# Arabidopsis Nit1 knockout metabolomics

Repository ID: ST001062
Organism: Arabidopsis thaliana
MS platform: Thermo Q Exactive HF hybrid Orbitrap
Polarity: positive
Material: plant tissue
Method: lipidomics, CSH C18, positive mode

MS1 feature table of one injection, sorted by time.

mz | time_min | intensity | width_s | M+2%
986.9138 | 11.83 | 1.0e6 | 6 | -
966.9022 | 11.83 | 5.1e6 | 3 | 32
908.8659 | 11.83 | 9.4e5 | 3 | -
971.8566 | 11.83 | 8.6e5 | 3 | 33
934.8819 | 11.83 | 5.5e5 | 3 | 19
324.2173 | 11.85 | 6.0e5 | 22 | -
141.0006 | 11.85 | 4.4e6 | 13 | -
214.1021 | 11.85 | 1.4e6 | 12 | -
163.1331 | 11.86 | 1.9e6 | 163 | -
279.1528 | 11.87 | 1.2e6 | 9 | -
875.8422 | 11.88 | 5.6e5 | 2 | -
1049.9043 | 11.88 | 4.5e6 | 3 | 33
940.8860 | 11.88 | 2.6e6 | 3 | 27
766.7236 | 11.88 | 1.2e6 | 3 | 22
850.8393 | 11.88 | 9.0e5 | 3 | -
551.5560 | 11.88 | 8.2e5 | 3 | -
1072.9673 | 11.88 | 7.1e5 | 3 | -
1071.9598 | 11.88 | 6.2e5 | 3 | -
749.6971 | 11.89 | 3.2e6 | 3 | 19
824.8234 | 11.89 | 3.1e6 | 3 | 16
420.8101 | 11.89 | 9.6e5 | 3 | -
840.6129 | 11.90 | 9.5e5 | 3 | -
1127.0636 | 11.92 | 2.5e6 | 2 | 35
876.8548 | 11.92 | 9.4e5 | 2 | -
406.7941 | 11.95 | 8.0e5 | 3 | -
864.8545 | 11.96 | 4.7e6 | 2 | 26
784.5497 | 11.96 | 1.9e6 | 3 | 16
392.7785 | 11.96 | 1.5e6 | 3 | -
341.3209 | 11.96 | 1.1e6 | 3 | -
812.5811 | 11.96 | 9.8e5 | 3 | -
636.6453 | 11.96 | 9.5e5 | 4 | -
381.3522 | 11.96 | 9.2e5 | 2 | -
132.1385 | 11.96 | 7.0e5 | 13 | -
952.9067 | 11.96 | 6.3e5 | 3 | -
463.4305 | 11.96 | 5.8e5 | 3 | -
985.8727 | 11.96 | 2.7e6 | 3 | 28
1006.9386 | 11.96 | 2.0e6 | 3 | 45
238.7209 | 11.96 | 1.3e6 | 2 | -
477.4466 | 11.96 | 1.2e6 | 3 | -
890.8707 | 11.96 | 1.1e6 | 3 | -
613.5722 | 11.96 | 1.0e6 | 3 | -
238.9717 | 11.96 | 9.6e5 | 3 | -
217.1952 | 11.96 | 8.5e5 | 3 | -
238.7287 | 11.96 | 7.8e5 | 2 | -
327.3050 | 11.96 | 7.2e5 | 3 | -
409.3834 | 11.96 | 7.2e5 | 3 | -
245.2257 | 11.96 | 6.8e5 | 3 | -
975.8309 | 11.96 | 6.3e5 | 3 | -
238.9794 | 11.96 | 5.9e5 | 3 | -
259.2423 | 11.96 | 5.9e5 | 2 | -
191.1796 | 11.96 | 5.9e5 | 3 | -
189.1641 | 11.96 | 5.8e5 | 3 | -
395.3680 | 11.96 | 5.7e5 | 3 | -
619.6186 | 11.98 | 4.0e6 | 3 | 12
921.8410 | 11.98 | 1.2e6 | 3 | 20
1017.7900 | 11.98 | 9.7e5 | 2 | -
545.5092 | 11.98 | 1.2e6 | 3 | -
661.5420 | 11.98 | 5.8e5 | 2 | -
279.1528 | 12.00 | 1.3e6 | 5 | -
988.8057 | 12.00 | 6.6e5 | 2 | -
894.6591 | 12.00 | 6.5e5 | 2 | -
447.8335 | 12.00 | 6.2e5 | 3 | -
434.8255 | 12.00 | 1.7e6 | 2 | -
868.6448 | 12.00 | 1.5e6 | 3 | -
904.8853 | 12.00 | 1.4e6 | 3 | 27
988.9288 | 12.00 | 6.0e5 | 3 | -
1020.9489 | 12.01 | 1.9e6 | 3 | 35
1054.7985 | 12.02 | 1.8e6 | 2 | -
1054.2988 | 12.02 | 8.3e5 | 2 | -
749.6970 | 12.03 | 4.6e6 | 3 | 15
1051.9203 | 12.03 | 3.6e6 | 3 | 33
766.7240 | 12.03 | 1.9e6 | 3 | 17
429.3734 | 12.03 | 1.1e6 | 2 | -
1073.9784 | 12.03 | 7.1e5 | 2 | 36
261.7364 | 12.03 | 5.9e5 | 2 | -
968.9176 | 12.03 | 1.4e6 | 3 | 29
902.8704 | 12.03 | 1.1e6 | 3 | -
1024.8162 | 12.03 | 7.2e5 | 2 | -
840.6130 | 12.03 | 7.2e5 | 2 | -
150.0269 | 12.04 | 4.9e6 | 5 | -
687.6816 | 12.04 | 1.6e6 | 2 | -
878.8699 | 12.04 | 7.3e5 | 3 | -
1091.3082 | 12.05 | 1.5e6 | 2 | -
130.1615 | 12.05 | 5.8e5 | 11 | -
1062.3257 | 12.06 | 1.1e6 | 2 | -
397.3836 | 12.06 | 9.5e5 | 2 | -
980.9394 | 12.07 | 9.4e5 | 2 | -
451.3581 | 12.07 | 7.8e5 | 2 | -
1113.0112 | 12.08 | 2.2e6 | 2 | 39
429.3735 | 12.08 | 1.1e6 | 3 | -
1013.9044 | 12.08 | 8.3e5 | 2 | -
1128.8180 | 12.09 | 3.7e6 | 2 | -
681.6347 | 12.09 | 3.2e6 | 3 | 11
896.6753 | 12.09 | 2.9e6 | 3 | 15
448.8412 | 12.09 | 1.9e6 | 3 | -
613.5717 | 12.09 | 1.8e6 | 3 | -
1128.3183 | 12.09 | 1.6e6 | 2 | -
698.6612 | 12.09 | 1.3e6 | 2 | -
987.8878 | 12.09 | 8.7e5 | 3 | -
948.8600 | 12.09 | 7.4e5 | 2 | -
947.8571 | 12.09 | 7.3e5 | 2 | -
1195.1260 | 12.09 | 7.2e5 | 2 | -
1098.8338 | 12.09 | 6.2e5 | 2 | -
619.6186 | 12.09 | 4.0e6 | 3 | 11
636.6456 | 12.09 | 1.3e6 | 2 | -
897.8415 | 12.09 | 6.0e5 | 2 | -
868.6446 | 12.10 | 9.6e5 | 3 | -
1165.8273 | 12.11 | 5.3e6 | 2 | -
1165.3275 | 12.11 | 2.2e6 | 1 | -
279.1527 | 12.11 | 1.4e6 | 3 | -
1136.8435 | 12.11 | 1.3e6 | 1 | -
1138.3426 | 12.11 | 8.3e5 | 2 | -
434.8256 | 12.11 | 8.0e5 | 2 | -
1135.8441 | 12.11 | 5.6e5 | 2 | -
749.6972 | 12.11 | 5.2e6 | 2 | 18
766.7239 | 12.11 | 2.3e6 | 2 | -
1027.9203 | 12.11 | 1.8e6 | 2 | 28
545.5095 | 12.11 | 1.4e6 | 3 | -
451.3579 | 12.11 | 1.3e6 | 2 | -
327.3052 | 12.11 | 6.6e5 | 3 | -
1053.9364 | 12.11 | 6.3e5 | 2 | -
395.3681 | 12.11 | 6.2e5 | 3 | -
131.1626 | 12.12 | 3.5e6 | 11 | -
214.0804 | 12.12 | 2.0e6 | 59 | -
932.9162 | 12.12 | 1.5e6 | 3 | 20
1074.9956 | 12.12 | 5.5e5 | 2 | -
535.4309 | 12.13 | 2.0e6 | 3 | -
687.6819 | 12.13 | 1.5e6 | 3 | -
924.7068 | 12.13 | 1.3e6 | 2 | -
462.8569 | 12.13 | 1.2e6 | 3 | -
930.9015 | 12.13 | 1.2e6 | 2 | -
956.9174 | 12.13 | 5.8e5 | 1 | -
1115.0274 | 12.15 | 2.0e6 | 2 | 36
150.0269 | 12.16 | 5.7e6 | 9 | -
996.9490 | 12.16 | 5.2e6 | 2 | 28
1036.9808 | 12.16 | 3.0e6 | 2 | 28
896.6755 | 12.16 | 1.8e6 | 2 | 18
448.8413 | 12.16 | 1.8e6 | 2 | -
1008.9697 | 12.16 | 1.4e6 | 2 | -
543.4935 | 12.16 | 1.3e6 | 4 | -
339.3054 | 12.16 | 6.6e5 | 2 | -
445.3683 | 12.16 | 3.6e6 | 4 | -
946.9333 | 12.16 | 3.1e6 | 2 | 24
613.5719 | 12.16 | 1.9e6 | 3 | 15
681.6344 | 12.16 | 1.6e6 | 3 | -
532.4402 | 12.16 | 6.5e5 | 8 | -
975.8881 | 12.16 | 6.0e5 | 2 | -
920.9174 | 12.17 | 3.6e6 | 3 | 27
619.6186 | 12.17 | 1.2e6 | 2 | -
698.6619 | 12.17 | 5.5e5 | 3 | -
397.3836 | 12.18 | 1.6e6 | 3 | -
749.6968 | 12.18 | 1.4e6 | 2 | -
986.9639 | 12.19 | 3.2e6 | 2 | -
687.6819 | 12.19 | 1.5e6 | 3 | -
621.5254 | 12.19 | 7.3e5 | 2 | -
924.7062 | 12.19 | 7.1e5 | 2 | -
451.3580 | 12.19 | 6.4e5 | 4 | -
984.9493 | 12.20 | 8.9e5 | 2 | -
1091.0279 | 12.21 | 1.2e6 | 2 | 42
1024.9796 | 12.22 | 6.6e5 | 3 | -
1065.0120 | 12.23 | 2.7e6 | 2 | 32
613.5719 | 12.23 | 1.8e6 | 2 | -
1038.9962 | 12.23 | 5.6e6 | 2 | 28
948.9489 | 12.24 | 1.3e6 | 2 | 26
1079.0274 | 12.26 | 2.9e6 | 2 | 33
988.9794 | 12.26 | 2.0e6 | 2 | 25
397.3835 | 12.26 | 1.3e6 | 2 | -
1014.9957 | 12.26 | 1.1e6 | 2 | 27
749.6969 | 12.26 | 5.7e5 | 2 | -
535.4304 | 12.26 | 5.5e5 | 3 | -
150.0269 | 12.26 | 5.1e6 | 2 | -
689.5885 | 12.26 | 7.9e5 | 2 | -
1119.0576 | 12.26 | 7.3e5 | 2 | 39
850.6190 | 12.27 | 1.6e6 | 2 | -
1026.9955 | 12.28 | 4.0e6 | 2 | 43
1093.0435 | 12.28 | 6.8e5 | 2 | -
1107.0583 | 12.30 | 2.4e6 | 2 | 34
627.5722 | 12.30 | 2.2e6 | 2 | 10
681.6347 | 12.30 | 1.8e6 | 5 | -
976.9808 | 12.30 | 1.2e6 | 2 | -
214.0743 | 12.31 | 6.6e5 | 37 | -
367.3365 | 12.31 | 2.0e6 | 2 | -
1055.0268 | 12.32 | 1.7e6 | 2 | 45
850.6188 | 12.32 | 1.1e6 | 2 | -
1088.0529 | 12.32 | 6.3e5 | 2 | -
682.6381 | 12.33 | 1.0e6 | 6 | -
1006.0148 | 12.34 | 9.6e5 | 2 | -
1135.0895 | 12.35 | 1.8e6 | 2 | 49
1005.0119 | 12.35 | 9.0e5 | 2 | -
659.6351 | 12.36 | 5.1e6 | 2 | 11
1049.9619 | 12.36 | 4.7e6 | 2 | 32
1115.0852 | 12.36 | 2.3e6 | 2 | 61
1129.1005 | 12.36 | 6.0e5 | 2 | -
161.1327 | 12.36 | 5.8e5 | 2 | -
1109.0731 | 12.36 | 5.6e5 | 1 | -
131.1626 | 12.36 | 4.5e6 | 5 | -
1083.0589 | 12.36 | 7.3e5 | 2 | -
243.2113 | 12.36 | 6.7e5 | 1 | -
1123.0898 | 12.38 | 4.6e6 | 2 | 41
141.0006 | 12.39 | 4.5e6 | 20 | -
1163.1213 | 12.39 | 2.2e6 | 2 | 35
163.1331 | 12.39 | 1.9e6 | 33 | -
1033.0435 | 12.39 | 1.1e6 | 3 | -
160.0231 | 12.39 | 6.8e5 | 65 | -
130.1615 | 12.40 | 7.3e5 | 24 | -
1138.1101 | 12.40 | 7.1e5 | 2 | -
1073.0757 | 12.40 | 5.8e5 | 2 | -
478.3899 | 12.41 | 5.2e6 | 41 | 5
209.0812 | 12.41 | 3.1e6 | 2 | -
380.2801 | 12.41 | 2.5e6 | 38 | -
211.1939 | 12.41 | 1.5e6 | 35 | -
492.4055 | 12.41 | 1.3e6 | 36 | -
225.2096 | 12.41 | 1.2e6 | 34 | -
352.2489 | 12.41 | 1.1e6 | 41 | -
338.3422 | 12.41 | 7.9e5 | 35 | -
1177.1364 | 12.41 | 6.9e5 | 2 | -
121.0287 | 12.41 | 6.0e5 | 53 | -
213.1913 | 12.41 | 5.7e5 | 31 | -
1151.1210 | 12.41 | 3.8e6 | 2 | 39
1191.1521 | 12.42 | 1.2e6 | 2 | 38
159.0306 | 12.43 | 9.7e5 | 69 | -
214.1022 | 12.44 | 1.6e6 | 27 | -
961.8378 | 12.44 | 7.2e5 | 3 | 32
131.1626 | 12.46 | 4.4e6 | 7 | -
857.7394 | 12.46 | 1.2e6 | 3 | 27
132.1385 | 12.46 | 1.0e6 | 40 | -
1179.1508 | 12.46 | 7.1e5 | 2 | -
1029.9016 | 12.46 | 1.3e6 | 2 | 26
1089.1069 | 12.46 | 5.7e5 | 2 | -
233.1126 | 12.51 | 6.6e5 | 49 | -
191.0706 | 12.51 | 3.4e6 | 10 | -
206.0896 | 12.51 | 3.1e6 | 54 | -
159.0113 | 12.51 | 1.7e6 | 39 | -
393.2911 | 12.51 | 9.6e5 | 42 | -
279.1740 | 12.51 | 9.5e5 | 23 | -
279.1415 | 12.52 | 9.4e5 | 57 | -
265.1441 | 12.54 | 6.9e5 | 29 | -
131.1626 | 12.55 | 4.5e6 | 5 | -
279.1776 | 12.56 | 9.6e5 | 32 | -
144.1750 | 12.59 | 1.1e6 | 56 | -
279.1453 | 12.59 | 8.6e5 | 27 | -
149.0167 | 12.59 | 6.2e5 | 13 | -
214.1057 | 12.60 | 7.5e5 | 53 | -
167.0341 | 12.64 | 1.5e6 | 19 | -
323.1971 | 12.65 | 1.3e6 | 20 | -
338.2333 | 12.65 | 7.3e5 | 25 | -
324.2173 | 12.65 | 6.6e5 | 33 | -
214.0743 | 12.65 | 6.4e5 | 6 | -
236.0721 | 12.67 | 3.4e6 | 19 | 3
413.2669 | 12.69 | 4.8e6 | 6 | 4
129.1025 | 12.69 | 9.9e5 | 15 | -
206.8943 | 12.69 | 6.4e5 | 2 | -
216.9230 | 12.69 | 2.8e6 | 3 | -
156.1134 | 12.69 | 2.1e6 | 16 | -
218.9202 | 12.69 | 8.9e5 | 3 | -
410.8572 | 12.69 | 5.5e5 | 2 | -
247.1670 | 12.70 | 2.8e6 | 3 | -
317.1155 | 12.70 | 2.7e6 | 2 | -
362.9269 | 12.70 | 2.5e6 | 2 | -
430.9146 | 12.70 | 2.3e6 | 2 | -
352.8981 | 12.70 | 1.4e6 | 2 | -
420.8856 | 12.70 | 1.3e6 | 2 | -
294.9395 | 12.70 | 1.2e6 | 2 | -
488.8733 | 12.70 | 1.1e6 | 2 | -
158.9643 | 12.70 | 1.1e6 | 3 | -
429.2410 | 12.70 | 7.9e5 | 2 | -
178.0953 | 12.70 | 7.1e5 | 3 | -
634.8773 | 12.70 | 5.8e5 | 2 | -
498.9022 | 12.71 | 1.5e6 | 2 | -
566.8896 | 12.71 | 1.0e6 | 1 | -
252.0460 | 12.71 | 8.4e5 | 6 | -
242.1211 | 12.71 | 2.3e6 | 3 | -
258.0981 | 12.71 | 1.8e6 | 3 | 8
187.0579 | 12.71 | 1.6e6 | 3 | 5
200.0741 | 12.71 | 1.1e6 | 5 | -
420.9689 | 12.71 | 6.0e5 | 2 | -
300.1451 | 12.72 | 3.2e6 | 5 | -
128.9537 | 12.72 | 2.2e6 | 2 | -
284.9940 | 12.72 | 1.3e6 | 2 | -
198.9569 | 12.72 | 1.2e6 | 3 | -
264.9288 | 12.72 | 7.6e5 | 3 | -
324.2175 | 12.73 | 2.9e6 | 7 | -
226.9518 | 12.75 | 4.8e6 | 4 | -
362.9269 | 12.76 | 1.1e6 | 4 | -
430.9146 | 12.76 | 9.1e5 | 4 | -
294.9395 | 12.76 | 6.0e5 | 5 | -
230.1407 | 12.76 | 6.0e5 | 6 | -
352.8980 | 12.76 | 5.8e5 | 5 | -
164.9208 | 12.78 | 1.1e6 | 11 | -
